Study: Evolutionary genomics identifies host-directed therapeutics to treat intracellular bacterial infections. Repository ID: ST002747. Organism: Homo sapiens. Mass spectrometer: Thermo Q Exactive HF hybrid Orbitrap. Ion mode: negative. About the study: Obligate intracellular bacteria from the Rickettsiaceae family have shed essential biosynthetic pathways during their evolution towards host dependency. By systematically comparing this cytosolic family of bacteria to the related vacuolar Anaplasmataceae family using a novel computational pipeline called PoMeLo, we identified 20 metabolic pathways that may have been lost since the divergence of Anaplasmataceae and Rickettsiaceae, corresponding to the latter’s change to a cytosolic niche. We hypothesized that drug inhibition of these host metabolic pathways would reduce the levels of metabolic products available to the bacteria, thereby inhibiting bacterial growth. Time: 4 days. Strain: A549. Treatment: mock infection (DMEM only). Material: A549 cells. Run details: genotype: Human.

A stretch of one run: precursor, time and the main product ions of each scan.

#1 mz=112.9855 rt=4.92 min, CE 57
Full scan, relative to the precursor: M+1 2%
{"mz": [112.9857, 68.9957], "y": [4, 100]}

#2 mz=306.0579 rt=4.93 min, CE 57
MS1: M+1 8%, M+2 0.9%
{"mz": [61.9882], "y": [100]}

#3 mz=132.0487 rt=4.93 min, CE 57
{"mz": [132.0489, 86.9788, 62.3696, 61.8001, 52.6673], "y": [100, 49, 59, 49, 52]}

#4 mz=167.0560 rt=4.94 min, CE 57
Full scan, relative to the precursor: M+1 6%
{"mz": [123.0563, 99.3118, 95.0618, 71.5262, 62.2802, 58.4888, 53.6205, 50.4189], "y": [100, 8, 16, 8, 8, 8, 8, 7]}

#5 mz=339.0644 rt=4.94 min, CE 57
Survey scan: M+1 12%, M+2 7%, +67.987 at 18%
{"mz": [294.9765, 287.3594, 224.9272, 97.9793, 94.9950, 75.0836, 62.9866], "y": [4, 4, 5, 4, 100, 4, 4]}

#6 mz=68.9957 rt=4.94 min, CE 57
{"mz": [68.9958, 67.0251], "y": [100, 4]}

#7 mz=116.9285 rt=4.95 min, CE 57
{"mz": [116.9285, 99.9258, 73.0294], "y": [100, 69, 32]}

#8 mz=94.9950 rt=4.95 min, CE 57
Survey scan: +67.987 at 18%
{"mz": [94.9950, 76.9699, 58.0204], "y": [100, 15, 11]}

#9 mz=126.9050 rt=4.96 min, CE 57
{"mz": [126.9049, 73.0334], "y": [100, 1]}

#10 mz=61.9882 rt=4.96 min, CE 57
{"mz": [61.9882], "y": [100]}

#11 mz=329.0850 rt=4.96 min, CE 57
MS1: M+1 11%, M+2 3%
{"mz": [303.8037, 218.1539, 218.1313, 61.9882], "y": [4, 8, 9, 100]}

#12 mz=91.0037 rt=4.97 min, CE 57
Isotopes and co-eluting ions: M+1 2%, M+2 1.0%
{"mz": [59.3339], "y": [100]}

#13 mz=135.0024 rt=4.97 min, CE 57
{"mz": [133.0155, 107.0367, 106.0284, 92.0254, 66.0097, 65.0144], "y": [2, 1, 2, 100, 6, 17]}

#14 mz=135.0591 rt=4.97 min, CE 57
{"mz": [135.0610, 133.0155, 106.0284, 92.0254, 66.0097, 65.0144], "y": [1, 2, 2, 100, 5, 16]}

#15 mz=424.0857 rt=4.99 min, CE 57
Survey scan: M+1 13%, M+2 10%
{"mz": [180.0157, 152.1542, 132.0484, 63.9624], "y": [88, 20, 44, 100]}

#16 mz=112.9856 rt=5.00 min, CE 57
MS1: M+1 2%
{"mz": [112.9857, 68.9957], "y": [4, 100]}

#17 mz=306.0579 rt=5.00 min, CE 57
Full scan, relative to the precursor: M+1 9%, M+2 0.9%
{"mz": [61.9883], "y": [100]}

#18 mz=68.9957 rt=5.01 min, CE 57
{"mz": [68.9957, 60.7160], "y": [100, 5]}

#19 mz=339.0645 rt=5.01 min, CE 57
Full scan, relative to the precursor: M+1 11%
{"mz": [154.9911, 135.1255, 94.9951, 50.0470], "y": [6, 5, 100, 5]}

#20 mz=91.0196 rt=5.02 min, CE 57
{"mz": [88.9702, 83.0126, 80.0690, 70.9294, 69.9323, 63.0021, 61.9624, 60.0840, 54.9685], "y": [100, 86, 90, 92, 82, 95, 91, 82, 82]}

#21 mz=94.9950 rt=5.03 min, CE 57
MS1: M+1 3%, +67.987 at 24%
{"mz": [94.9951, 76.9702, 57.0145], "y": [100, 17, 12]}

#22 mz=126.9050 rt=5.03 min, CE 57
{"mz": [126.9343, 126.9049, 126.8816], "y": [2, 100, 2]}

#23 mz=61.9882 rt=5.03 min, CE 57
{"mz": [61.9882], "y": [100]}

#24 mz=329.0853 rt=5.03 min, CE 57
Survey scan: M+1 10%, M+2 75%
{"mz": [308.9984, 249.7633, 217.8897, 124.1598, 118.9643, 94.9681, 87.0779, 61.9882], "y": [7, 8, 9, 8, 8, 8, 8, 100]}

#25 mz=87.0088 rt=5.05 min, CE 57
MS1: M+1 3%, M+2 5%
{"mz": [87.0086, 51.5532], "y": [100, 14]}

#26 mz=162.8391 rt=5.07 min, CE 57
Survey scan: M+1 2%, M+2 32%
{"mz": [162.8391, 142.9928, 141.8348, 118.9925, 92.9959, 50.0350], "y": [100, 6, 4, 20, 20, 3]}

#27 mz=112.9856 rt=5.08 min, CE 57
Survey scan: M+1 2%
{"mz": [112.9855, 68.9958], "y": [3, 100]}

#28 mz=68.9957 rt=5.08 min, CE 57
{"mz": [68.9957, 56.5069], "y": [100, 5]}

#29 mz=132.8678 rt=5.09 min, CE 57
{"mz": [132.8678, 78.0442, 59.0697], "y": [100, 4, 4]}

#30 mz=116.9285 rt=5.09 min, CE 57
{"mz": [116.9285, 99.9258, 73.0295], "y": [100, 80, 26]}

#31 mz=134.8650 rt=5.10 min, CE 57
{"mz": [134.8654, 133.0164, 92.0254, 90.9523, 66.0096, 65.0143], "y": [59, 2, 100, 2, 4, 14]}

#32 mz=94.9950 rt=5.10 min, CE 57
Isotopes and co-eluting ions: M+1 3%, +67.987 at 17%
{"mz": [94.9950, 87.9500, 81.1572, 76.9696, 75.7996, 67.5151, 51.8659], "y": [100, 10, 10, 11, 10, 9, 10]}

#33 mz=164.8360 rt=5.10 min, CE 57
{"mz": [164.8359, 162.0527, 92.1615], "y": [100, 6, 5]}

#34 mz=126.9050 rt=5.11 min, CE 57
{"mz": [126.9049, 70.0624], "y": [100, 1]}

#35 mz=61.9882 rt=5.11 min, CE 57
{"mz": [61.9882], "y": [100]}

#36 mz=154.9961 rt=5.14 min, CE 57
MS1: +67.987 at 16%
{"mz": [153.3313, 104.9236, 100.2629, 90.1746, 87.0087, 57.7090], "y": [6, 7, 5, 5, 100, 6]}

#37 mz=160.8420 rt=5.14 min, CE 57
{"mz": [160.8420, 116.9282, 87.0088, 73.0287], "y": [100, 8, 7, 5]}

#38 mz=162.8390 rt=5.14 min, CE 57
{"mz": [162.8389, 118.9925, 104.9185, 92.9957], "y": [100, 35, 8, 30]}

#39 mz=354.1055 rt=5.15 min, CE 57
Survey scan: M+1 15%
{"mz": [295.0953, 87.0088, 64.0559, 61.9890], "y": [13, 100, 11, 12]}

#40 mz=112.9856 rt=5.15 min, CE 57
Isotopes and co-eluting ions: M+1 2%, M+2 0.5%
{"mz": [112.9855, 68.9958], "y": [3, 100]}

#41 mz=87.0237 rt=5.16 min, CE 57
{"mz": [74.5141, 68.5386, 59.0137], "y": [77, 70, 100]}

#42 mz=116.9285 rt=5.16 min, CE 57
{"mz": [116.9286, 114.0216, 99.9259, 73.0295], "y": [100, 5, 73, 31]}

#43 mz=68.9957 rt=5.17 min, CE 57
{"mz": [68.9958, 61.4490], "y": [100, 6]}

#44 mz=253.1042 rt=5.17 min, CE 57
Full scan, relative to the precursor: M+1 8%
{"mz": [220.9509, 187.1006, 87.0087, 61.9883], "y": [11, 9, 15, 100]}

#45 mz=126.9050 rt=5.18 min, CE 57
{"mz": [126.9049, 80.9380], "y": [100, 1]}

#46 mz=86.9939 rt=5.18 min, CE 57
{"mz": [71.8014, 59.0138], "y": [100, 95]}

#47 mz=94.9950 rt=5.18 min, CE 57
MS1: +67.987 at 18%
{"mz": [94.9951, 72.9067, 61.9255], "y": [100, 19, 17]}

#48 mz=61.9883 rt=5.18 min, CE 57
{"mz": [61.9883], "y": [100]}

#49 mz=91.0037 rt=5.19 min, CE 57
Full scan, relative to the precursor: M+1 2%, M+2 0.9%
{"mz": [75.5982], "y": [100]}

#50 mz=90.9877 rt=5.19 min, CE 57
{"mz": [82.9307, 62.4098], "y": [100, 92]}

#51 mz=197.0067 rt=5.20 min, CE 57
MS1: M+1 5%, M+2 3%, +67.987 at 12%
{"mz": [197.0033, 153.0666, 87.0088, 66.8838], "y": [5, 6, 100, 4]}

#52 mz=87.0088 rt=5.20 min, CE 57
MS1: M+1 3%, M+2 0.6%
{"mz": [87.0088, 55.3592], "y": [100, 4]}

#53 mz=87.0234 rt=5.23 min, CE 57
{"mz": [69.3064, 59.0138, 54.0282, 53.8346], "y": [45, 100, 44, 45]}

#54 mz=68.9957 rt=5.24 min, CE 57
{"mz": [68.9958, 58.5116], "y": [100, 5]}

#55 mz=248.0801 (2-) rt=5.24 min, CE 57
{"mz": [400.9327, 299.9577, 287.0372, 248.0798, 202.5338, 199.8251, 198.8607, 184.0017, 176.9932, 98.8579, 79.9574, 55.6080], "y": [4, 4, 6, 100, 4, 4, 4, 63, 8, 4, 44, 4]}

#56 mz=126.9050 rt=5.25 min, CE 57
{"mz": [126.9272, 126.9049, 126.8776], "y": [2, 100, 1]}

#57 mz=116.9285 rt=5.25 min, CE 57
{"mz": [116.9285, 110.9313, 104.9183, 99.9259, 73.0294], "y": [100, 4, 4, 75, 33]}

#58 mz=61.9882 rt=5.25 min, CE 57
{"mz": [61.9882], "y": [100]}

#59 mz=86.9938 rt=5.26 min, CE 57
{"mz": [59.0137, 58.3505, 55.7363, 55.3258, 51.2693], "y": [100, 58, 58, 74, 63]}

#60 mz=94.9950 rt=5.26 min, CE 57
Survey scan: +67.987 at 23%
{"mz": [94.9949, 83.9908, 67.0300], "y": [100, 13, 16]}

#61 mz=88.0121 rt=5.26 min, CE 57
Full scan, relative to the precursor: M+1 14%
{"mz": [88.0123, 83.4345], "y": [100, 38]}

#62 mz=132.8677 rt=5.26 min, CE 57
{"mz": [132.8677, 76.8326, 71.0134, 58.6218], "y": [100, 4, 3, 4]}

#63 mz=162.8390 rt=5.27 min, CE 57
{"mz": [162.8390, 153.9432, 142.9925, 134.8715, 118.9923, 92.9956], "y": [100, 4, 4, 4, 17, 13]}
